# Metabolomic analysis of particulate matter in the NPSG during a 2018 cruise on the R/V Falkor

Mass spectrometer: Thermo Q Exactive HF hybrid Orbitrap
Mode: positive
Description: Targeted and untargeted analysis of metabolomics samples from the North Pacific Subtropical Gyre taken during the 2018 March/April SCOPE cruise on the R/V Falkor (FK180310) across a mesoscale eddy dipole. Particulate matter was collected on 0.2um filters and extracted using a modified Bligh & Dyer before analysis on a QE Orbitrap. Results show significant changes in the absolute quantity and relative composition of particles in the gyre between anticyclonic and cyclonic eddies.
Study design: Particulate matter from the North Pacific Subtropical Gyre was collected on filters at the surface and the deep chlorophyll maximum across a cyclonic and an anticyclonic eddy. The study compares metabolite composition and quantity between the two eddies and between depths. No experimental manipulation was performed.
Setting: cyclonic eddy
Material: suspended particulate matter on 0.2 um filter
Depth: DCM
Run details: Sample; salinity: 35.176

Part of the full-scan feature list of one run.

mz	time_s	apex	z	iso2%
284.967	887	2.9e4	-	-
294.155	888	4.5e4	-	-
149.133	888	4.1e4	-	-
216.123	888	3.8e4	-	-
378.249	888	3.8e4	-	-
243.207	888	3.3e4	-	-
128.107	888	2.9e4	-	-
117.091	888	2.9e4	-	-
178.123	891	4.0e4	-	-
218.103	891	2.7e4	-	-
277.200	892	3.0e4	-	-
207.138	893	3.8e4	-	-
161.133	893	3.3e4	-	-
226.108	893	2.9e4	-	-
151.148	894	6.2e4	-	-
241.943	894	5.2e4	-	-
313.144	894	4.3e4	-	-
436.255	894	4.1e4	-	-
335.190	894	3.2e4	-	-
237.112	894	3.0e4	-	-
188.092	894	2.7e4	-	-
71.050	895	3.0e4	-	-
157.123	895	2.7e4	-	-
314.998	896	3.1e4	-	-
101.071	898	1.6e5	-	-
142.939	898	1.3e5	-	-
128.954	898	1.3e5	-	-
62.983	898	1.1e5	-	-
102.067	898	9.0e4	-	-
223.945	898	8.2e4	-	-
105.066	898	5.3e4	-	-
117.103	898	5.3e4	-	-
274.202	898	3.7e4	-	-
114.055	898	3.3e4	-	-
227.092	898	3.1e4	-	-
346.223	899	6.2e4	-	-
287.149	899	3.9e4	-	-
284.295	899	3.5e4	-	-
88.040	899	3.1e4	-	-
157.980	899	3.0e4	-	-
198.009	899	3.0e4	-	-
277.200	900	3.7e4	-	-
408.260	900	3.7e4	-	-
214.144	900	3.6e4	-	-
126.092	900	2.9e4	-	-
140.079	900	2.9e4	-	-
130.933	902	2.8e4	-	-
169.050	903	1.2e5	-	-
313.165	903	3.8e4	-	-
196.134	903	3.3e4	-	-
160.013	903	3.2e4	-	-
378.249	903	3.0e4	-	-
285.133	903	3.0e4	-	-
275.149	903	2.8e4	-	-
221.117	904	3.6e4	-	-
105.954	906	3.8e4	-	-
228.131	906	3.7e4	-	-
228.160	906	3.0e4	-	-
330.191	906	3.0e4	-	-
85.029	906	2.8e4	-	-
95.050	907	9.3e4	-	-
236.150	907	3.8e4	-	-
96.089	907	3.4e4	-	-
138.055	907	3.3e4	-	-
190.957	907	3.3e4	-	-
357.191	907	3.2e4	-	-
122.105	907	3.0e4	-	-
192.102	907	2.9e4	-	-
390.213	910	3.5e4	-	-
128.954	911	1.4e5	-	-
62.983	911	5.2e4	-	-
112.087	911	5.2e4	-	-
186.944	911	4.9e4	-	-
103.051	911	3.9e4	-	-
207.102	912	3.5e4	-	-
142.086	912	3.1e4	-	-
128.107	912	2.9e4	-	-
240.998	912	2.8e4	-	-
259.118	913	3.7e4	-	-
224.128	913	3.6e4	-	-
418.244	913	3.2e4	-	-
298.947	913	2.9e4	-	-
340.961	913	2.7e4	-	-
196.097	915	3.9e4	-	-
348.238	915	3.4e4	-	-
125.045	916	1.2e5	-	-
290.269	916	3.1e4	-	-
278.212	916	3.0e4	-	-
274.202	917	3.1e4	-	-
196.134	918	3.1e4	-	-
272.186	919	3.3e4	-	-
188.092	919	2.9e4	-	-
335.189	920	3.9e4	-	-
145.086	920	3.0e4	-	-
88.040	920	2.7e4	-	-
257.921	922	3.8e4	-	-
410.239	923	3.1e4	-	-
352.233	924	5.3e4	-	-
165.064	924	3.4e4	-	-
418.244	924	3.2e4	-	-
376.197	924	2.9e4	-	-
207.138	925	3.3e4	-	-
223.987	925	3.2e4	-	-
274.202	925	3.2e4	-	-
304.212	926	3.8e4	-	-
107.050	926	3.1e4	-	-
149.133	928	3.6e4	-	-
279.159	928	3.5e4	-	-
157.123	928	3.2e4	-	-
240.957	928	3.1e4	-	-
202.108	928	3.1e4	-	-
140.079	928	2.7e4	-	-
125.020	929	4.1e4	-	-
138.055	929	3.2e4	-	-
214.144	930	3.3e4	-	-
346.186	931	3.0e4	-	-
331.175	931	2.9e4	-	-
383.400	931	2.8e4	-	-
336.326	932	3.0e4	-	-
139.087	932	2.8e4	-	-
264.181	933	3.3e4	-	-
221.118	933	3.1e4	-	-
192.102	933	3.1e4	-	-
105.066	933	2.8e4	-	-
124.038	935	8.9e4	-	-
142.002	935	3.0e4	-	-
103.051	935	2.8e4	-	-
281.936	936	4.4e4	-	-
284.295	937	3.8e4	-	-
222.149	937	3.8e4	-	-
156.983	937	3.5e4	-	-
356.280	938	3.0e4	-	-
159.117	938	3.0e4	-	-
390.249	938	3.0e4	-	-
158.165	938	2.9e4	-	-
279.159	939	3.8e4	-	-
313.165	939	3.7e4	-	-
145.086	941	3.1e4	-	-
161.133	941	2.9e4	-	-
170.069	942	3.5e4	-	-
436.255	944	3.8e4	-	-
408.260	944	3.6e4	-	-
132.066	944	3.5e4	-	-
332.171	944	3.2e4	-	-
93.022	944	2.9e4	-	-
192.062	944	2.9e4	-	-
111.067	945	2.7e4	-	-
275.149	945	3.0e4	-	-
165.064	947	3.6e4	-	-
272.150	947	3.3e4	-	-
220.155	947	3.1e4	-	-
158.165	948	3.4e4	-	-
228.160	948	3.3e4	-	-
360.238	948	3.1e4	-	-
196.134	948	2.8e4	-	-
137.133	948	2.8e4	-	-
233.981	948	2.8e4	-	-
128.107	948	2.7e4	-	-
196.097	950	3.0e4	-	-
71.050	950	2.9e4	-	-
327.180	950	2.7e4	-	-
290.269	951	3.2e4	-	-
143.055	953	3.2e4	-	-
287.149	954	3.8e4	-	-
117.091	954	3.4e4	-	-
201.039	958	5.6e4	-	-
167.068	958	3.5e4	-	-
284.988	958	3.1e4	-	-
132.966	959	3.1e4	-	-
335.190	960	3.5e4	-	-
126.103	962	8.1e4	-	-
112.087	962	5.1e4	-	-
138.100	962	3.1e4	-	-
281.936	962	3.1e4	-	-
84.045	962	2.8e4	-	-
209.154	964	3.9e4	-	-
264.181	964	3.6e4	-	-
286.165	964	3.4e4	-	-
378.249	964	3.0e4	-	-
390.249	965	3.0e4	-	-
232.984	965	2.9e4	-	-
115.095	967	3.0e4	-	-
147.113	968	5.1e4	-	-
152.036	969	3.4e4	-	-
192.062	969	3.0e4	-	-
70.066	970	8.6e4	-	-
251.164	971	3.7e4	-	-
297.170	971	3.3e4	-	-
106.066	972	2.8e4	-	-
166.071	973	6.6e4	-	-
277.200	973	3.8e4	-	-
287.149	973	3.5e4	-	-
128.107	973	3.2e4	-	-
196.134	973	3.1e4	-	-
96.089	973	2.8e4	-	-
95.050	974	8.9e4	-	-
259.118	974	3.5e4	-	-
90.526	974	3.2e4	-	-
113.108	975	2.7e5	-	-
62.983	975	2.6e5	-	-
129.103	975	2.3e5	-	-
115.087	975	2.2e5	-	-
98.072	975	2.1e5	-	-
99.056	975	2.0e5	-	-
85.077	975	1.8e5	-	-
113.071	975	1.7e5	-	-
140.082	975	1.5e5	-	-
126.066	975	1.5e5	-	-
127.087	975	1.4e5	-	-
69.045	975	1.4e5	-	-
131.118	975	1.2e5	-	-
103.051	975	1.1e5	-	-
117.103	975	1.1e5	-	-
105.066	975	9.4e4	-	-
90.092	975	9.1e4	-	-
112.051	975	7.4e4	-	-
88.051	975	6.6e4	-	-
152.082	975	6.5e4	-	-
166.098	975	6.5e4	-	-
84.045	975	4.7e4	-	-
139.087	975	4.5e4	-	-
165.114	975	4.5e4	-	-
96.056	975	3.7e4	-	-
216.123	975	3.5e4	-	-
224.128	975	3.5e4	-	-
202.108	975	3.4e4	-	-
83.086	975	3.4e4	-	-
125.020	975	3.3e4	-	-
158.165	975	2.9e4	-	-
183.029	976	2.1e5	-	-
304.212	976	3.3e4	-	-
110.069	976	2.8e4	-	-
292.139	977	3.6e4	-	-
137.133	977	3.5e4	-	-
85.052	977	3.1e4	-	-
318.155	977	2.8e4	-	-
390.249	978	3.4e4	-	-
184.181	978	2.9e4	-	-
337.205	978	2.8e4	-	-
366.213	978	2.7e4	-	-
228.131	979	3.7e4	-	-
236.150	979	3.5e4	-	-
149.133	979	3.5e4	-	-
221.117	979	3.3e4	-	-
275.149	979	3.2e4	-	-
154.123	981	3.3e4	-	-
214.144	981	3.2e4	-	-
357.191	981	3.1e4	-	-
192.102	981	3.0e4	-	-
408.260	982	3.2e4	-	-
110.105	982	3.1e4	-	-
290.269	982	2.9e4	-	-
165.051	983	6.3e4	-	-
357.099	983	5.0e4	-	-
136.076	983	3.7e4	-	-
313.165	983	3.4e4	-	-
222.149	983	3.3e4	-	-
284.295	983	3.1e4	-	-
96.089	983	3.0e4	-	-
325.202	983	2.9e4	-	-
112.087	983	2.9e4	-	-
239.022	984	1.5e5	-	-
390.213	984	3.4e4	-	-
253.180	984	3.2e4	-	-
285.133	984	3.0e4	-	-
140.004	984	1.1e5	-	-
157.123	984	3.2e4	-	-
383.400	984	2.8e4	-	-
159.117	986	3.1e4	-	-
231.123	990	3.3e4	-	-
232.119	991	4.6e4	-	-
138.028	991	3.7e4	-	-
318.155	991	3.2e4	-	-
360.238	991	3.1e4	-	-
220.155	991	3.1e4	-	-
128.020	991	2.8e4	-	-
192.062	992	3.8e4	-	-
196.133	992	3.3e4	-	-
314.002	993	4.1e4	-	-
138.055	993	2.8e4	-	-
348.239	993	2.8e4	-	-
126.092	994	3.0e4	-	-
224.128	994	2.9e4	-	-
284.988	994	2.8e4	-	-
160.013	995	4.5e4	-	-
297.170	995	4.0e4	-	-
184.181	998	2.9e4	-	-
260.002	999	3.3e4	-	-
378.249	999	2.8e4	-	-
143.011	1000	5.9e4	-	-
222.953	1000	3.2e4	-	-
228.131	1000	3.1e4	-	-
410.239	1000	3.0e4	-	-
192.102	1001	2.8e4	-	-
165.064	1002	3.9e4	-	-
137.133	1002	2.9e4	-	-
303.959	1004	3.5e4	-	-
158.165	1004	2.9e4	-	-
128.020	1005	3.5e4	-	-
98.097	1005	3.2e4	-	-
241.019	1006	7.7e4	-	-
249.185	1006	4.2e4	-	-
278.212	1006	3.4e4	-	-
304.212	1006	3.4e4	-	-
313.165	1006	3.0e4	-	-
241.943	1006	2.9e4	-	-
221.118	1006	2.8e4	-	-
192.139	1006	2.8e4	-	-
225.021	1007	1.8e5	-	-
366.213	1007	3.3e4	-	-
198.149	1007	3.2e4	-	-
138.055	1007	2.8e4	-	-
88.051	1007	2.8e4	-	-
90.526	1008	3.5e4	-	-
149.133	1009	3.1e4	-	-
132.066	1009	2.7e4	-	-
143.067	1009	2.7e4	-	-
325.202	1009	3.2e4	-	-
196.133	1010	3.0e4	-	-
115.095	1010	2.7e4	-	-
251.164	1011	2.8e4	-	-
196.097	1012	3.0e4	-	-
239.965	1012	2.9e4	-	-
182.078	1013	2.9e4	-	-
332.171	1015	3.4e4	-	-
178.123	1016	3.4e4	-	-
165.114	1016	3.2e4	-	-
390.249	1017	3.1e4	-	-
203.092	1017	3.1e4	-	-
175.112	1017	2.9e4	-	-
160.097	1017	2.9e4	-	-
360.202	1017	2.7e4	-	-
240.022	1018	6.4e4	-	-
198.008	1018	5.5e4	-	-
227.018	1020	5.6e4	-	-
156.983	1020	4.3e4	-	-
187.144	1021	3.8e4	-	-
91.030	1021	3.0e4	-	-
198.040	1021	3.0e4	-	-
269.011	1022	8.8e4	-	-
157.029	1022	7.9e4	-	-
117.091	1022	3.2e4	-	-
192.102	1022	3.1e4	-	-
259.118	1022	2.9e4	-	-
408.260	1022	2.9e4	-	-
142.002	1022	3.4e4	-	-
228.131	1022	3.0e4	-	-
89.108	1022	3.0e4	-	-
313.001	1023	1.5e5	-	-
96.089	1023	3.2e4	-	-
294.155	1023	3.0e4	-	-
366.213	1023	2.9e4	-	-
313.165	1023	2.9e4	-	-
167.143	1024	3.4e4	-	-
279.159	1024	3.3e4	-	-
142.123	1024	3.3e4	-	-
214.144	1024	3.2e4	-	-
132.066	1024	2.7e4	-	-
231.983	1025	1.2e5	-	-
125.987	1025	3.6e4	-	-
93.022	1026	2.8e4	-	-
165.064	1028	3.2e4	-	-
374.218	1029	3.0e4	-	-
199.042	1030	1.7e5	-	-
226.022	1030	5.0e4	-	-
267.977	1030	3.5e4	-	-
284.988	1030	3.5e4	-	-
315.180	1030	3.2e4	-	-
224.128	1030	3.0e4	-	-
332.170	1030	2.9e4	-	-
207.138	1030	2.9e4	-	-
137.133	1030	2.8e4	-	-
216.123	1030	2.8e4	-	-
210.113	1031	3.5e4	-	-
198.149	1031	3.2e4	-	-
117.103	1031	3.1e4	-	-
318.155	1031	3.1e4	-	-
308.207	1031	3.0e4	-	-
287.149	1031	2.8e4	-	-
128.107	1032	2.8e4	-	-
120.033	1032	2.8e4	-	-
275.149	1032	2.7e4	-	-
180.045	1033	2.2e5	-	-
182.032	1033	1.9e5	-	-
200.042	1033	5.5e4	-	-
192.062	1033	3.5e4	-	-
203.092	1033	3.0e4	-	-
115.095	1033	2.9e4	-	-
418.244	1034	3.1e4	-	-
154.123	1034	3.0e4	-	-
93.022	1035	3.3e4	-	-
264.181	1035	2.9e4	-	-
240.998	1035	4.6e4	-	-
160.097	1037	3.0e4	-	-
199.006	1038	5.3e4	-	-
314.998	1038	4.6e4	-	-
184.105	1038	2.9e4	-	-
366.213	1038	2.7e4	-	-
233.981	1041	4.1e4	-	-
232.984	1041	3.6e4	-	-
